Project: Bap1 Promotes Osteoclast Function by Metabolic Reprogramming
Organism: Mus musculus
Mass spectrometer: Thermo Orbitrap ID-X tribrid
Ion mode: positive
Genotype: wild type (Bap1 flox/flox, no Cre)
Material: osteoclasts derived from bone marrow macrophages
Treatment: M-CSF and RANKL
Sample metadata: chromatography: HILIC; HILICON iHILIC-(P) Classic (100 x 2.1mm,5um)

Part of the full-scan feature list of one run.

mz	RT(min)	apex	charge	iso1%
123.055	6.20	2.3e5	-	-
271.153	6.23	3.0e6	2	25
104.071	6.23	1.2e6	1	4
541.298	6.23	1.0e6	1	24
92.037	6.23	5.0e5	1	5
90.055	6.26	3.4e6	1	2
212.095	6.26	9.8e5	1	9
87.044	6.26	5.6e5	1	3
86.060	6.26	4.3e5	-	-
144.982	6.26	2.7e5	-	-
184.073	6.29	9.1e6	1	4
104.071	6.32	1.0e6	1	5
132.077	6.35	3.7e6	-	-
325.043	6.35	1.4e6	1	9
106.050	6.35	4.0e5	-	-
262.051	6.35	2.1e5	1	5
97.028	6.35	2.0e5	-	-
144.982	6.38	3.0e5	-	-
88.112	6.38	2.0e5	-	-
118.061	6.41	8.0e5	-	-
118.061	6.44	7.9e5	-	-
205.082	6.44	1.7e5	-	-
216.063	6.50	2.1e6	1	4
203.114	6.50	1.1e6	1	8
483.292	6.50	2.9e5	1	26
198.053	6.50	2.5e5	1	6
431.119	6.50	2.2e5	-	-
279.150	6.56	2.3e5	2	23
122.097	6.63	3.9e5	-	-
92.037	6.66	5.0e5	-	-
102.128	6.72	4.7e5	1	6
608.089	6.78	5.1e5	1	16
212.043	6.81	2.0e5	-	-
615.155	6.90	9.4e5	1	20
258.110	6.90	1.7e5	-	-
142.026	6.93	7.5e5	1	2
324.059	6.96	9.9e5	1	10
246.156	6.96	3.6e5	1	8
112.051	6.96	3.1e5	1	3
218.150	6.99	3.4e5	1	11
212.095	7.09	8.1e5	-	-
432.220	7.12	3.9e5	1	14
262.151	7.12	2.2e5	1	12
132.077	7.15	1.0e6	-	-
144.982	7.15	3.3e5	-	-
717.705	7.15	2.1e5	3	104
234.145	7.18	2.3e5	1	9
106.086	7.21	3.3e5	1	3
447.068	7.24	2.9e5	1	13
144.982	7.27	3.7e5	-	-
349.183	7.27	1.8e5	1	13
144.982	7.34	3.7e5	-	-
212.095	7.37	7.4e5	-	-
584.089	7.37	6.5e5	1	14
122.096	7.37	4.5e5	-	-
405.009	7.40	4.6e5	1	8
399.145	7.40	4.4e5	1	15
364.065	7.43	1.2e6	1	9
144.982	7.43	3.2e5	-	-
88.112	7.43	2.2e5	-	-
276.155	7.46	8.7e5	1	11
122.096	7.46	4.4e5	-	-
102.128	7.46	2.9e5	-	-
122.096	7.59	5.0e5	-	-
92.037	7.59	4.1e5	-	-
98.071	7.59	1.9e5	-	-
88.112	7.65	2.9e5	1	4
674.815	7.65	1.8e5	2	76
132.077	7.68	3.1e5	-	-
92.037	7.81	3.7e5	-	-
122.097	7.87	4.6e5	-	-
212.095	7.97	7.2e5	-	-
242.642	7.97	4.8e5	2	21
744.083	7.97	2.8e5	1	24
88.112	8.03	2.4e5	-	-
613.159	8.12	6.1e6	1	24
353.211	8.18	2.3e5	2	36
176.971	8.21	2.5e5	-	-
212.095	8.28	8.3e5	-	-
709.935	8.28	3.3e5	1	3
710.078	8.28	2.6e5	-	-
710.221	8.28	2.3e5	1	3
828.089	8.28	2.2e5	1	6
709.792	8.28	2.2e5	1	6
176.971	8.37	4.7e5	-	-
104.107	8.37	4.7e5	-	-
122.096	8.40	4.2e5	-	-
144.982	8.40	2.9e5	-	-
104.106	8.53	1.2e6	-	-
104.107	8.56	3.0e7	1	0
105.110	8.56	2.1e6	1	2
144.982	8.56	2.5e5	-	-
104.106	8.59	1.1e6	-	-
104.107	8.62	2.4e7	1	0
260.197	8.62	5.4e5	1	12
104.107	8.65	2.0e7	-	-
92.037	8.74	3.3e5	-	-
176.971	8.78	4.4e5	1	1
122.097	8.84	5.0e5	-	-
265.112	8.84	2.1e5	1	12
